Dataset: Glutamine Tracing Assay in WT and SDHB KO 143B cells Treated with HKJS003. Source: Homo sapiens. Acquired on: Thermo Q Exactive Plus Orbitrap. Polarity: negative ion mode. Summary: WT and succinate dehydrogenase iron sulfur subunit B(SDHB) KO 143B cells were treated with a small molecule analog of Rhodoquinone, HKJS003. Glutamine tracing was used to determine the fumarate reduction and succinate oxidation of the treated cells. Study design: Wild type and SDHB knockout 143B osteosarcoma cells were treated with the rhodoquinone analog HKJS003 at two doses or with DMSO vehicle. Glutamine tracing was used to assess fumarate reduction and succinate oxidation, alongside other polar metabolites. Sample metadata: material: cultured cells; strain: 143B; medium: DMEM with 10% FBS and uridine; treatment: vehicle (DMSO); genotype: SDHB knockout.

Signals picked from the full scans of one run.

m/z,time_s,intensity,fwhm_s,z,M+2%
201.089,644,8.3e4,6,-,-
94.040,644,7.6e4,13,-,-
168.041,644,7.1e4,7,-,-
187.073,644,6.2e4,9,-,-
151.039,644,6.0e4,15,-,-
588.076,644,5.7e4,13,-,-
259.013,644,5.3e4,28,-,-
167.045,644,5.3e4,17,-,-
237.871,644,5.3e4,16,-,-
182.047,646,1.1e5,42,-,-
189.041,646,8.8e4,26,-,-
155.045,646,7.0e4,6,-,-
139.014,646,5.3e4,7,-,-
286.119,646,5.3e4,9,-,-
87.039,646,5.1e4,7,-,-
158.081,646,5.0e4,7,-,-
227.093,646,4.8e4,6,-,-
638.145,646,7.2e4,13,-,-
614.157,647,2.3e5,10,-,-
672.083,647,1.5e5,13,-,-
678.097,647,1.3e5,13,-,-
223.074,647,1.2e5,3,-,-
244.084,647,9.9e4,6,-,-
224.094,647,8.9e4,34,-,-
252.100,647,8.4e4,10,-,-
240.871,647,7.4e4,29,-,-
96.044,647,6.7e4,12,-,-
144.110,647,6.5e4,48,-,-
95.060,647,6.3e4,19,-,-
80.010,647,6.2e4,15,-,-
131.044,647,6.1e4,19,-,-
136.040,647,5.8e4,10,-,-
122.071,647,5.7e4,7,-,-
243.063,647,5.4e4,13,-,-
239.068,647,5.4e4,13,-,-
238.109,647,4.9e4,7,-,-
273.111,647,4.8e4,4,-,-
620.171,647,3.1e5,10,-,-
668.064,647,1.1e5,13,-,-
667.066,647,8.5e4,15,-,-
639.143,647,7.1e4,13,1,-
677.098,647,6.3e4,15,-,-
309.581,647,6.0e4,9,-,-
410.058,647,5.7e4,12,-,-
261.073,649,3.6e5,13,1,-
615.155,649,2.6e5,10,-,-
310.585,649,1.7e5,10,2,-
310.085,649,1.4e5,10,-,-
127.075,649,8.2e4,38,-,-
248.054,649,7.3e4,12,-,-
200.173,649,5.2e4,6,-,-
229.046,649,2.7e5,13,1,-
673.081,649,2.4e5,12,-,-
674.078,649,2.1e5,12,1,-
679.094,649,1.2e5,13,1,24
669.062,649,8.6e4,16,1,-
252.068,649,7.8e4,12,-,-
409.061,649,7.5e4,10,-,-
308.076,650,2.3e5,10,2,-
307.578,650,2.1e5,10,-,-
273.002,650,2.1e5,10,-,-
305.069,650,1.7e5,10,2,-
404.044,650,1.2e5,8,-,-
88.003,650,6.6e4,13,-,-
374.943,650,6.5e4,12,1,-
153.091,650,6.0e4,13,-,-
715.129,650,5.8e4,7,-,-
251.071,650,7.5e4,12,-,-
372.927,650,6.0e4,10,-,-
194.936,651,2.7e5,12,-,-
117.019,651,1.7e5,6,-,-
345.025,651,1.5e5,8,-,-
138.970,651,1.1e5,35,-,-
282.953,651,9.4e4,9,-,-
96.956,651,7.2e4,7,-,-
252.915,651,5.2e4,9,-,-
133.045,651,5.1e4,6,-,-
372.985,652,2.0e5,9,-,-
370.969,652,1.4e5,7,-,-
174.937,653,3.9e5,12,-,-
254.904,653,7.7e4,10,-,-
197.885,653,7.1e4,9,-,-
216.919,654,1.3e5,20,-,-
97.958,654,1.0e5,10,-,-
550.937,654,7.5e4,16,-,-
117.068,654,7.0e4,55,-,-
130.094,654,6.4e4,12,-,-
213.149,654,6.3e4,23,-,-
150.001,654,5.0e4,10,-,-
402.995,655,2.9e5,13,-,-
504.930,656,3.9e5,13,1,16
216.909,656,3.4e5,12,-,-
259.840,656,3.1e5,7,-,-
118.941,656,2.0e5,15,-,-
196.923,656,1.9e5,7,-,-
602.912,656,1.2e5,10,-,-
151.039,656,7.1e4,6,-,-
93.000,656,6.9e4,12,-,-
115.029,656,6.8e4,9,-,-
155.045,656,5.6e4,9,-,-
116.042,656,5.1e4,6,-,-
133.065,656,4.9e4,7,-,-
251.962,656,2.2e5,14,2,-
357.913,657,2.1e5,8,1,-
353.900,657,1.8e5,8,1,26
293.001,657,7.8e4,6,-,-
141.066,657,6.5e4,13,-,-
178.073,657,5.7e4,7,-,-
288.987,657,5.4e4,7,-,-
294.994,659,1.9e5,42,1,-
117.020,659,1.6e5,7,-,-
195.025,659,1.2e5,17,-,-
297.000,659,6.9e4,41,-,-
173.118,659,6.2e4,26,-,-
115.920,659,5.8e4,6,-,-
299.007,660,2.5e5,32,-,-
89.014,660,1.1e5,6,-,-
98.966,660,1.0e5,120,-,-
376.984,660,9.1e4,32,-,-
290.968,660,8.0e4,10,-,-
486.969,660,6.3e4,16,-,-
112.011,662,3.6e5,19,-,-
131.025,662,3.5e5,12,-,-
135.030,662,2.8e5,17,-,-
228.089,662,2.5e5,12,-,-
225.089,662,2.5e5,13,-,-
115.014,662,2.1e5,10,-,-
241.084,662,1.7e5,8,-,-
230.105,662,1.7e5,12,-,-
184.954,662,1.6e5,23,-,-
87.035,662,1.6e5,15,-,-
229.084,662,1.6e5,12,-,-
255.100,662,1.6e5,12,-,-
243.100,662,1.5e5,12,-,-
226.073,662,1.3e5,12,-,-
186.961,662,1.3e5,19,-,-
123.030,662,1.2e5,15,-,-
239.105,662,1.2e5,24,-,-
294.959,662,1.1e5,16,-,-
227.105,662,1.1e5,8,-,-
246.100,662,1.0e5,8,-,-
197.083,662,1.0e5,22,-,-
290.945,662,9.7e4,22,-,-
372.971,662,8.8e4,30,-,-
257.116,662,8.4e4,23,-,-
285.111,662,8.2e4,4,-,-
121.059,662,8.2e4,10,-,-
282.111,662,8.0e4,9,-,-
229.073,662,7.8e4,10,-,-
238.085,662,7.5e4,9,-,-
165.066,662,7.3e4,6,-,-
231.088,662,7.3e4,9,-,-
258.100,662,7.2e4,4,-,-
134.054,662,7.0e4,7,-,-
266.116,662,6.9e4,13,-,-
271.095,662,6.8e4,4,-,-
249.089,662,6.2e4,9,-,-
254.105,662,6.0e4,17,-,-
238.074,662,5.9e4,4,-,-
226.110,662,5.8e4,7,-,-
136.040,662,5.6e4,10,-,-
298.011,662,5.4e4,28,-,-
308.127,662,5.0e4,4,-,-
245.079,662,4.9e4,7,-,-
254.992,662,4.9e4,10,-,-
226.085,662,4.9e4,4,-,-
447.960,662,5.2e4,10,1,-
158.046,663,3.1e5,19,-,-
183.067,663,2.7e5,23,-,-
213.089,663,2.5e5,23,-,-
185.083,663,2.5e5,23,-,-
196.062,663,2.3e5,13,-,-
146.054,663,2.2e5,13,-,-
156.056,663,2.2e5,15,-,-
174.078,663,2.1e5,16,-,-
200.057,663,2.0e5,16,-,-
176.046,663,1.9e5,22,-,-
203.093,663,1.8e5,22,-,-
165.077,663,1.8e5,16,-,-
158.072,663,1.7e5,12,-,-
172.051,663,1.6e5,23,-,-
164.082,663,1.6e5,57,-,-
162.078,663,1.5e5,22,-,-
147.055,663,1.4e5,9,-,-
86.032,663,1.3e5,13,-,-
190.062,663,1.2e5,10,-,-
207.088,663,1.0e5,20,-,-
97.003,663,1.0e5,26,-,-
187.073,663,9.6e4,15,-,-
187.964,663,8.8e4,20,-,-
146.046,663,8.5e4,15,-,-
192.077,663,8.3e4,10,-,-
180.041,663,7.4e4,12,-,-
168.041,663,7.1e4,7,-,-
123.067,663,6.7e4,6,-,-
239.069,663,5.9e4,7,-,-
455.986,663,4.8e4,13,1,-
173.083,664,3.8e5,55,-,-
216.089,664,3.7e5,15,-,-
214.073,664,3.2e5,12,-,-
201.078,664,3.0e5,20,-,-
174.067,664,2.8e5,10,-,-
210.078,664,2.8e5,10,-,-
150.030,664,2.7e5,19,-,-
205.073,664,2.5e5,10,-,-
134.071,664,2.5e5,52,-,-
200.094,664,2.5e5,10,-,-
108.056,664,2.4e5,19,-,-
159.030,664,2.4e5,10,-,-
147.030,664,2.3e5,9,-,-
212.094,664,2.2e5,10,-,-
161.082,664,2.0e5,23,-,-
193.072,664,1.9e5,10,-,-
211.073,664,1.8e5,17,-,-
89.013,664,1.7e5,9,-,-
204.089,664,1.7e5,15,-,-
143.035,664,1.7e5,10,-,-
232.084,664,1.7e5,9,-,-
176.057,664,1.5e5,10,-,-
162.030,664,1.4e5,10,-,-
180.077,664,1.4e5,20,-,-
185.046,664,1.3e5,19,-,-
217.073,664,1.3e5,7,-,-
149.035,664,1.3e5,10,-,-
170.046,664,1.3e5,13,-,-
176.082,664,1.2e5,6,-,-
182.047,664,1.2e5,7,-,-
218.068,664,1.2e5,20,-,-
240.089,664,1.2e5,10,-,-
215.093,664,1.1e5,13,-,-
219.088,664,1.1e5,10,-,-
220.084,664,1.1e5,7,-,-
451.973,664,1.0e5,11,1,-
231.100,664,7.6e4,4,-,-
168.077,664,6.9e4,6,-,-
155.071,664,6.5e4,51,-,-
234.100,664,6.5e4,10,-,-
250.085,664,5.8e4,4,-,-
178.073,664,5.6e4,6,-,-
233.068,664,5.0e4,4,-,-
244.120,664,4.9e4,6,-,-
190.073,666,3.5e5,16,-,-
184.062,666,3.3e5,20,-,-
120.019,666,3.1e5,10,-,-
117.020,666,3.0e5,9,-,-
188.057,666,3.0e5,10,-,-
94.003,666,2.7e5,10,-,-
96.055,666,2.3e5,15,-,-
119.060,666,2.3e5,23,-,-
138.030,666,2.2e5,19,-,-
132.019,666,2.2e5,17,-,-
160.062,666,2.1e5,10,-,-
169.051,666,2.1e5,15,-,-
142.040,666,2.0e5,16,-,-
199.062,666,1.9e5,15,-,-
158.035,666,1.9e5,19,-,-
76.003,666,1.9e5,26,-,-
135.067,666,1.7e5,19,-,-
137.046,666,1.7e5,9,-,-
155.035,666,1.6e5,9,-,-
237.089,666,1.6e5,23,-,-
199.073,666,1.5e5,12,-,-
242.105,666,1.5e5,16,-,-
104.024,666,1.4e5,9,-,-
148.062,666,1.4e5,15,-,-
230.068,666,1.3e5,9,-,-
188.094,666,1.3e5,19,-,-
117.045,666,1.2e5,17,-,-
267.100,666,9.9e4,26,-,-
253.085,666,9.9e4,15,-,-
155.045,666,9.6e4,6,-,-
141.030,666,9.5e4,48,-,-
222.078,666,9.5e4,4,-,-
124.014,666,9.3e4,6,-,-
215.068,666,9.3e4,7,-,-
79.029,666,9.2e4,26,-,-
199.098,666,8.7e4,7,-,-
174.041,666,8.4e4,6,-,-
119.035,666,8.4e4,16,-,-
217.084,666,8.2e4,7,-,-
188.082,666,7.9e4,7,-,-
141.066,666,7.5e4,10,-,-
227.068,666,7.0e4,15,-,-
264.101,666,6.9e4,10,-,-
137.071,666,6.9e4,7,-,-
273.111,666,6.8e4,4,-,-
281.116,666,6.7e4,9,-,-
96.044,666,6.6e4,7,-,-
99.044,666,6.4e4,19,-,-
167.057,666,6.3e4,9,-,-
112.003,666,6.2e4,7,-,-
268.096,666,5.9e4,15,-,-
242.068,666,5.8e4,12,-,-
278.116,666,5.5e4,12,-,-
241.121,666,5.2e4,4,-,-
129.031,666,5.2e4,7,-,-
280.096,666,5.1e4,10,-,-
280.132,666,5.1e4,4,-,-
340.993,667,1.1e5,14,-,-
90.018,669,7.3e4,7,-,-
360.971,670,2.6e5,20,-,-
398.956,670,7.7e4,19,-,-
130.094,670,6.1e4,19,-,-
133.045,670,5.7e4,15,-,-
116.042,670,5.6e4,64,-,-
298.004,670,5.2e4,39,-,-
458.949,671,9.0e4,23,-,-
604.071,671,7.3e4,13,1,-
607.062,671,5.6e4,12,-,-
140.034,672,5.3e4,17,-,-
168.990,673,1.1e5,17,-,-
213.149,673,7.7e4,15,-,-
151.039,673,7.3e4,52,-,-
504.945,673,6.9e4,22,1,-
125.023,673,6.1e4,15,-,-
403.008,673,5.0e4,15,-,-
481.978,675,1.9e5,15,-,-
194.946,675,1.6e5,68,-,-
170.996,675,6.0e4,7,-,-
169.086,675,5.3e4,13,-,-
172.070,675,5.0e4,6,-,-
254.913,676,1.1e5,32,-,-
251.968,676,8.3e4,12,-,-
144.110,676,6.9e4,101,-,-
153.091,676,6.9e4,16,-,-
152.059,676,5.9e4,26,-,-
87.039,676,5.8e4,6,-,-
134.061,678,6.6e4,68,-,-
93.000,678,5.0e4,10,-,-
369.000,678,2.1e5,19,-,-
176.935,679,1.2e5,45,-,-
76.003,679,1.1e5,9,-,-
164.115,679,8.4e4,259,-,-
190.062,679,6.3e4,29,-,-
84.019,679,5.9e4,6,-,-
187.073,679,5.1e4,6,-,-
136.023,679,4.9e4,13,-,-
117.020,680,1.1e5,17,-,-
131.082,683,3.0e5,17,-,-
178.025,683,1.4e5,16,-,-
136.949,683,6.6e4,17,-,-
251.042,683,4.9e4,16,-,-
104.024,685,1.3e5,7,-,-
90.026,685,6.9e4,45,-,-
129.030,685,6.5e4,7,-,-
168.041,685,6.4e4,9,-,-
219.088,686,6.9e4,7,-,-
96.044,686,5.3e4,13,-,-
167.057,686,5.2e4,19,-,-
206.163,686,5.0e4,28,-,-
84.027,686,4.8e4,9,-,-
117.018,688,1.4e5,16,-,-
218.068,688,7.1e4,10,-,-
198.917,688,7.1e4,33,-,-
212.057,688,6.3e4,7,-,-
117.045,688,6.3e4,6,-,-
137.054,688,5.1e4,9,-,-
200.173,688,5.0e4,7,-,-
131.083,689,2.1e5,57,-,-
216.928,689,2.0e5,86,-,-
136.891,691,2.7e5,6,-,-
80.010,691,7.6e4,77,-,-
130.094,691,5.3e4,6,-,-
122.966,691,5.1e4,9,-,-
377.033,692,7.9e4,35,-,-
141.066,692,6.4e4,46,-,-
338.049,694,1.9e5,42,-,-
343.066,694,1.6e5,38,-,-
133.065,694,5.7e4,29,-,-
422.088,694,1.8e5,10,1,3
133.991,695,8.7e4,167,-,-
344.063,696,1.1e5,41,-,-
117.020,698,1.4e5,15,-,-
143.035,698,7.6e4,6,-,-
272.089,698,5.9e4,45,-,-
108.032,698,5.4e4,6,-,-
136.039,698,5.1e4,16,-,-
84.019,698,5.0e4,9,-,-
372.016,699,6.5e4,38,-,-
339.045,699,5.0e4,36,-,-
143.915,701,1.5e5,70,-,-
95.916,701,1.2e5,22,-,-
371.018,701,1.1e5,29,-,-
213.149,701,5.7e4,45,-,-
376.035,701,2.9e5,36,-,-
408.007,702,7.9e4,35,-,-
373.032,702,6.8e4,38,-,-
101.018,702,6.7e4,52,-,-
180.989,702,5.0e4,13,-,-
375.038,704,4.0e5,38,-,-
99.044,704,5.8e4,28,-,-
374.028,704,5.2e4,38,-,-
104.024,705,7.9e4,33,-,-
117.020,707,1.3e5,15,-,-
407.010,707,1.2e5,36,-,-
118.004,707,8.6e4,7,-,-
146.046,707,5.9e4,7,-,-
123.038,707,5.5e4,9,-,-
140.034,707,5.2e4,22,-,-
96.044,707,5.1e4,9,-,-
